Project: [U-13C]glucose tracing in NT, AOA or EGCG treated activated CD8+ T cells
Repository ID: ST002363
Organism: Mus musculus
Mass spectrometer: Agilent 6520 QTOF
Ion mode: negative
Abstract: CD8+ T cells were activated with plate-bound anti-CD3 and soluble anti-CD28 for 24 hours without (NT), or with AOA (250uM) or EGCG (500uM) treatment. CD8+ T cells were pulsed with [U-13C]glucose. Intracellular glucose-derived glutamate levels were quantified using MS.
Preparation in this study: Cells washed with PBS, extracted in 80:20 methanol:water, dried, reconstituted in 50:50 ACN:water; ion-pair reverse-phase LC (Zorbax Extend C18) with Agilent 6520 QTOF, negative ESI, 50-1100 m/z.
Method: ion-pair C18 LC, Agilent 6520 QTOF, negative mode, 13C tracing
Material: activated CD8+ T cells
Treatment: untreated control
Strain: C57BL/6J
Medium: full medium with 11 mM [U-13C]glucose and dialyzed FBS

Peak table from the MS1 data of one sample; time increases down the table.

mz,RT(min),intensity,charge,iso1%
163.022,4.74,1.4e3,-,-
526.326,4.74,2.0e3,-,-
478.291,4.77,3.1e3,1,34
512.299,4.77,1.8e3,1,28
455.287,4.80,2.7e3,1,22
273.050,4.80,1.7e3,-,-
350.090,4.80,1.3e3,-,-
452.277,4.81,3.8e3,1,32
1033.988,4.81,2.0e3,1,33
287.058,4.81,1.6e3,-,-
295.084,4.82,1.3e3,-,-
61.988,4.82,1.5e3,-,-
286.058,4.84,3.7e3,-,-
243.061,4.84,2.0e3,-,-
295.087,4.84,1.4e3,-,-
296.090,4.84,1.4e3,-,-
311.072,4.84,1.4e3,-,-
289.064,4.84,1.3e3,-,-
249.081,4.84,2.8e3,-,-
128.014,4.84,2.3e3,-,-
362.072,4.84,1.7e3,-,-
294.084,4.85,3.2e3,-,-
285.057,4.85,2.1e3,-,-
251.087,4.85,1.8e3,-,-
279.034,4.85,1.8e3,-,-
250.085,4.86,3.1e3,-,-
137.035,4.86,2.2e3,-,-
233.068,4.88,3.6e3,-,-
235.075,4.88,1.8e3,-,-
128.959,4.91,2.3e3,-,-
982.998,4.91,1.3e3,-,-
170.997,4.92,3.4e3,-,-
238.984,4.94,1.6e3,-,-
192.023,4.95,1.6e3,-,-
218.970,4.95,1.5e3,-,-
197.038,4.95,1.7e3,-,-
196.036,4.96,3.7e3,-,-
257.078,4.96,2.2e3,-,-
178.045,4.96,3.0e3,-,-
132.030,4.97,4.6e3,-,-
191.020,4.97,4.2e3,-,-
134.034,4.97,2.4e3,-,-
144.997,4.97,1.5e3,-,-
303.004,4.99,3.3e3,-,-
194.905,4.99,1.8e3,-,-
167.055,4.99,1.7e3,-,-
287.025,5.01,1.4e3,-,-
255.090,5.01,1.3e3,-,-
69.069,5.03,1.5e3,-,-
339.008,5.03,1.4e3,-,-
529.262,5.03,1.6e3,1,42
208.934,5.04,2.0e3,-,-
239.002,5.05,2.7e3,-,-
334.996,5.05,1.7e3,-,-
305.088,5.05,1.5e3,-,-
236.991,5.05,1.7e3,-,-
241.075,5.05,2.6e3,-,-
128.017,5.05,1.6e3,-,-
299.008,5.05,1.3e3,-,-
249.079,5.06,2.2e3,-,-
174.955,5.06,1.9e3,-,-
218.966,5.06,3.0e3,-,-
571.193,5.06,1.4e3,-,-
96.967,5.06,1.4e3,-,-
194.905,5.07,3.1e3,-,-
278.932,5.07,2.2e3,-,-
339.005,5.07,1.9e3,-,-
310.902,5.07,1.9e3,-,-
522.285,5.07,1.3e3,-,-
528.256,5.08,3.0e3,-,-
292.892,5.08,2.7e3,-,-
168.067,5.08,1.7e3,-,-
306.078,5.08,1.5e3,-,-
336.899,5.08,1.5e3,-,-
966.003,5.08,1.7e3,-,-
144.996,5.09,1.3e3,-,-
311.046,5.10,1.5e3,-,-
293.080,5.10,1.4e3,-,-
305.042,5.10,1.4e3,-,-
246.072,5.11,2.3e3,-,-
272.062,5.11,1.7e3,-,-
152.029,5.11,1.3e3,-,-
226.989,5.11,1.5e3,-,-
114.028,5.12,1.8e3,-,-
249.075,5.12,1.3e3,-,-
300.038,5.12,1.3e3,-,-
276.127,5.14,1.6e3,-,-
114.026,5.14,1.8e3,-,-
304.051,5.14,1.5e3,-,-
158.037,5.15,1.5e3,-,-
155.009,5.16,2.0e3,-,-
137.033,5.16,1.5e3,-,-
226.074,5.18,2.5e3,-,-
1033.988,5.18,1.7e3,-,-
201.052,5.18,1.3e3,-,-
330.921,5.18,1.7e3,-,-
255.822,5.19,3.0e3,-,-
257.818,5.19,2.8e3,-,-
206.038,5.19,1.4e3,-,-
206.102,5.19,2.2e3,-,-
146.083,5.20,3.6e3,1,10
198.072,5.20,2.6e3,-,-
215.066,5.20,1.5e3,-,-
203.081,5.22,2.5e3,-,-
263.078,5.22,2.0e3,-,-
261.072,5.22,1.8e3,-,-
204.035,5.23,3.3e3,-,-
164.071,5.23,4.1e3,-,-
209.935,5.23,1.5e3,-,-
130.957,5.26,2.8e3,-,-
286.913,5.26,2.7e3,-,-
132.951,5.26,1.5e3,-,-
139.985,5.27,4.1e3,-,-
193.027,5.28,1.3e3,-,-
196.811,5.30,1.3e3,-,-
218.967,5.31,2.2e3,-,-
648.316,5.31,1.3e3,-,-
203.082,5.31,1.3e3,-,-
155.010,5.33,2.0e3,-,-
164.071,5.33,2.4e3,-,-
316.709,5.33,1.6e3,-,-
619.293,5.34,4.4e3,1,37
206.049,5.36,1.4e3,-,-
134.047,5.38,4.2e3,-,-
170.024,5.39,2.0e3,-,-
599.321,5.39,3.2e3,-,-
619.291,5.40,3.6e3,1,39
602.331,5.40,3.8e3,1,41
462.182,5.40,2.3e3,1,38
272.090,5.40,1.8e3,-,-
460.177,5.40,2.7e3,1,35
600.319,5.41,3.3e3,1,38
308.067,5.41,1.6e3,-,-
164.836,5.42,4.2e3,-,-
132.867,5.43,1.3e3,-,-
215.033,5.44,2.0e3,-,-
155.866,5.45,3.9e3,-,-
193.816,5.45,3.4e3,-,-
176.836,5.45,2.8e3,1,19
330.922,5.47,1.5e3,-,-
255.823,5.49,1.3e3,-,-
955.978,5.49,4.1e3,-,-
114.894,5.52,1.9e3,-,-
186.917,5.52,2.2e3,-,-
744.327,5.52,1.5e3,-,-
815.263,5.53,1.6e3,-,-
969.124,5.53,1.4e3,-,-
338.690,5.53,3.7e3,-,-
1297.826,5.53,1.9e3,-,-
412.624,5.53,3.7e3,-,-
626.433,5.53,2.5e3,-,-
1151.957,5.53,2.1e3,-,-
743.330,5.53,1.8e3,-,-
1377.752,5.53,1.7e3,1,55
1078.027,5.53,1.4e3,1,99
1149.962,5.53,1.3e3,1,47
636.422,5.54,4.1e3,-,-
928.161,5.54,4.1e3,1,44
1223.894,5.54,3.2e3,1,24
700.369,5.54,2.0e3,-,-
966.125,5.54,1.7e3,1,90
1080.025,5.54,1.6e3,1,69
1114.990,5.54,1.5e3,-,-
745.331,5.54,1.3e3,1,72
1301.821,5.54,3.7e3,1,30
932.155,5.54,3.5e3,1,37
786.290,5.54,3.5e3,1,15
998.099,5.54,3.1e3,-,-
819.259,5.54,2.8e3,-,-
1299.825,5.54,2.7e3,-,-
860.223,5.54,2.5e3,-,-
820.259,5.54,2.4e3,1,62
1153.955,5.54,2.3e3,-,-
488.565,5.54,2.3e3,-,-
850.231,5.54,2.0e3,-,-
1040.059,5.54,1.7e3,1,97
742.329,5.54,1.7e3,-,-
638.435,5.54,1.6e3,-,-
1375.755,5.54,1.5e3,1,52
1221.899,5.54,1.5e3,-,-
774.301,5.54,1.4e3,-,-
1225.891,5.55,4.2e3,1,25
552.501,5.55,4.0e3,-,-
562.491,5.55,3.2e3,-,-
817.261,5.55,3.2e3,-,-
818.260,5.55,3.0e3,-,-
1231.884,5.55,2.8e3,1,21
1305.817,5.55,2.6e3,1,28
816.263,5.55,2.5e3,-,-
712.361,5.55,2.3e3,-,-
1155.953,5.55,1.8e3,1,44
788.301,5.55,1.5e3,-,-
188.827,5.55,1.3e3,-,-
862.229,5.55,1.3e3,-,-
858.222,5.55,4.2e3,-,-
926.163,5.55,2.4e3,1,51
1007.088,5.55,1.5e3,-,-
1115.991,5.55,1.4e3,1,101
965.127,5.55,1.4e3,-,-
1152.958,5.55,1.3e3,-,-
124.991,5.56,1.4e3,-,-
257.820,5.57,1.4e3,-,-
153.869,5.57,3.8e3,-,-
155.866,5.57,2.7e3,-,-
172.843,5.57,1.6e3,-,-
255.822,5.58,1.3e3,-,-
208.066,5.58,2.1e3,-,-
248.973,5.59,2.4e3,-,-
957.976,5.59,1.9e3,-,-
179.056,5.59,2.2e3,-,-
788.315,5.60,1.8e3,-,-
120.928,5.61,3.6e3,-,-
342.726,5.61,3.5e3,-,-
340.728,5.61,2.7e3,-,-
790.315,5.61,1.7e3,-,-
492.588,5.62,3.9e3,-,-
1012.096,5.62,2.5e3,-,-
266.795,5.62,2.4e3,-,-
792.312,5.62,1.6e3,-,-
862.241,5.62,1.5e3,-,-
1014.108,5.62,2.2e3,-,-
416.659,5.62,1.9e3,-,-
268.793,5.62,3.0e3,-,-
566.520,5.62,2.8e3,-,-
714.385,5.62,2.7e3,-,-
418.654,5.62,1.9e3,-,-
718.382,5.62,1.8e3,-,-
270.791,5.62,1.4e3,-,-
564.524,5.63,2.6e3,-,-
642.454,5.63,2.2e3,-,-
638.451,5.63,1.9e3,-,-
1016.112,5.63,1.6e3,-,-
568.518,5.63,2.1e3,-,-
488.582,5.63,1.9e3,-,-
562.504,5.63,1.5e3,-,-
864.248,5.63,1.3e3,-,-
955.977,5.64,4.4e3,-,-
490.590,5.64,2.9e3,-,-
788.312,5.64,2.3e3,-,-
266.797,5.64,2.1e3,-,-
414.659,5.64,1.4e3,-,-
418.660,5.64,1.6e3,-,-
1305.820,5.64,1.5e3,-,-
1227.884,5.65,2.3e3,1,16
998.102,5.65,2.3e3,-,-
1301.821,5.65,1.8e3,-,-
986.117,5.65,1.5e3,-,-
932.155,5.65,1.4e3,-,-
776.299,5.66,2.7e3,1,33
205.946,5.66,2.4e3,-,-
412.622,5.66,2.1e3,-,-
928.160,5.66,1.9e3,-,-
856.223,5.66,2.9e3,-,-
552.501,5.66,2.2e3,-,-
562.490,5.66,1.8e3,-,-
988.114,5.66,1.4e3,-,-
688.386,5.66,1.3e3,-,-
486.557,5.66,4.2e3,-,-
710.356,5.66,3.5e3,-,-
786.286,5.66,1.9e3,-,-
540.520,5.67,1.7e3,-,-
626.435,5.68,1.5e3,-,-
542.519,5.68,1.4e3,-,-
488.556,5.68,1.4e3,-,-
186.917,5.68,1.8e3,-,-
186.919,5.69,1.9e3,-,-
318.721,5.69,2.2e3,-,-
466.587,5.69,1.6e3,-,-
242.792,5.69,1.5e3,-,-
614.452,5.69,1.3e3,-,-
316.724,5.70,2.9e3,-,-
464.590,5.70,1.3e3,-,-
314.727,5.70,1.6e3,-,-
240.794,5.70,1.3e3,-,-
208.935,5.74,2.5e3,-,-
113.989,5.74,2.6e3,-,-
209.809,5.74,1.7e3,-,-
218.967,5.76,1.7e3,-,-
187.039,5.77,1.4e3,-,-
248.973,5.77,2.8e3,-,-
330.923,5.77,2.3e3,-,-
176.836,5.77,2.7e3,-,-
164.836,5.78,4.4e3,-,-
179.056,5.78,3.6e3,-,-
193.815,5.78,3.1e3,-,-
257.819,5.78,2.8e3,-,-
255.823,5.78,2.4e3,-,-
168.024,5.78,2.3e3,-,-
198.809,5.78,1.8e3,-,-
166.018,5.79,1.4e3,-,-
130.957,5.80,1.4e3,-,-
132.868,5.81,1.5e3,-,-
221.052,5.82,2.0e3,-,-
226.981,5.82,1.5e3,-,-
155.866,5.83,3.7e3,-,-
804.447,5.85,1.6e3,-,-
732.474,5.87,3.2e3,-,-
709.492,5.87,1.3e3,-,-
508.638,5.88,2.8e3,-,-
1000.281,5.88,2.6e3,-,-
675.515,5.88,2.4e3,-,-
645.535,5.88,1.8e3,-,-
1116.199,5.88,1.5e3,-,-
1085.223,5.88,1.5e3,-,-
740.466,5.88,4.1e3,-,-
766.448,5.88,4.0e3,-,-
332.751,5.88,2.6e3,-,-
1058.240,5.88,2.0e3,-,-
944.326,5.88,1.6e3,-,-
964.309,5.88,1.5e3,-,-
1379.012,5.88,1.3e3,-,-
795.427,5.89,4.0e3,-,-
908.349,5.89,3.2e3,-,-
941.324,5.89,2.6e3,-,-
969.304,5.89,2.4e3,-,-
1090.218,5.89,2.2e3,-,-
672.516,5.89,1.7e3,-,-
1031.263,5.89,1.6e3,-,-
1174.159,5.89,1.4e3,1,96
825.405,5.89,3.5e3,-,-
1086.221,5.89,3.1e3,-,-
881.367,5.89,2.9e3,-,-
214.837,5.89,2.7e3,-,-
1148.176,5.89,2.3e3,-,-
885.365,5.89,2.1e3,-,-
594.580,5.89,1.5e3,-,-
1382.008,5.89,1.5e3,-,-
966.307,5.90,3.8e3,1,31
707.490,5.90,2.1e3,-,-
1084.225,5.90,2.0e3,-,-
733.474,5.90,1.7e3,-,-
828.411,5.90,1.6e3,-,-
705.494,5.90,1.4e3,-,-
156.878,5.90,1.4e3,-,-
1439.968,5.90,1.3e3,-,-
589.574,5.90,4.1e3,-,-
591.572,5.90,3.8e3,-,-
651.531,5.90,3.6e3,-,-
588.575,5.90,3.3e3,-,-
390.710,5.90,3.2e3,-,-
882.367,5.90,3.0e3,-,-
1059.240,5.90,2.1e3,-,-
1029.262,5.90,2.1e3,-,-
708.491,5.90,1.8e3,-,-
906.352,5.90,1.3e3,1,45
974.299,5.90,4.2e3,-,-
767.448,5.90,3.7e3,1,72
916.344,5.90,2.9e3,-,-
976.304,5.90,2.5e3,-,-
706.490,5.90,2.1e3,-,-
909.348,5.90,1.9e3,-,-
1206.137,5.90,1.9e3,-,-
1118.200,5.90,1.6e3,1,74
1202.141,5.90,1.6e3,1,89
1147.173,5.90,1.5e3,-,-
978.307,5.90,1.4e3,-,-
1262.096,5.90,1.4e3,-,-
788.436,5.90,1.4e3,-,-
1266.104,5.90,1.3e3,-,-
1435.972,5.90,1.3e3,1,86
764.451,5.91,3.7e3,-,-
826.406,5.91,2.8e3,-,-
614.558,5.91,2.6e3,-,-
942.323,5.91,2.4e3,1,82
1001.281,5.91,2.2e3,1,78
1057.241,5.91,2.1e3,-,-
1204.138,5.91,2.1e3,-,-
821.410,5.91,1.8e3,-,-
1378.011,5.91,1.7e3,-,-
1176.159,5.91,1.6e3,-,-
1326.052,5.91,1.6e3,-,-
997.285,5.91,1.6e3,-,-
1056.244,5.91,1.6e3,-,-
1115.199,5.91,1.5e3,-,-
938.328,5.91,1.4e3,-,-
1022.268,5.91,1.4e3,-,-
1061.240,5.91,1.4e3,-,-
1088.218,5.91,3.2e3,1,55
274.793,5.91,3.1e3,-,-
911.346,5.91,3.1e3,-,-
592.572,5.91,2.9e3,-,-
1322.051,5.91,2.9e3,1,41
822.409,5.91,2.8e3,-,-
1144.180,5.91,2.4e3,1,69
851.388,5.91,2.4e3,-,-
681.513,5.91,2.2e3,-,-
998.284,5.91,2.1e3,1,100
880.369,5.91,2.1e3,-,-
709.491,5.91,1.8e3,-,-
945.330,5.91,1.3e3,-,-
679.510,5.92,3.8e3,-,-
858.385,5.92,3.7e3,-,-
824.407,5.92,3.5e3,-,-
823.407,5.92,3.3e3,-,-
883.364,5.92,3.0e3,-,-
763.453,5.92,2.8e3,-,-
940.326,5.92,2.5e3,-,-
1380.014,5.92,1.8e3,1,66
1263.095,5.92,1.5e3,1,113
762.451,5.92,1.4e3,-,-
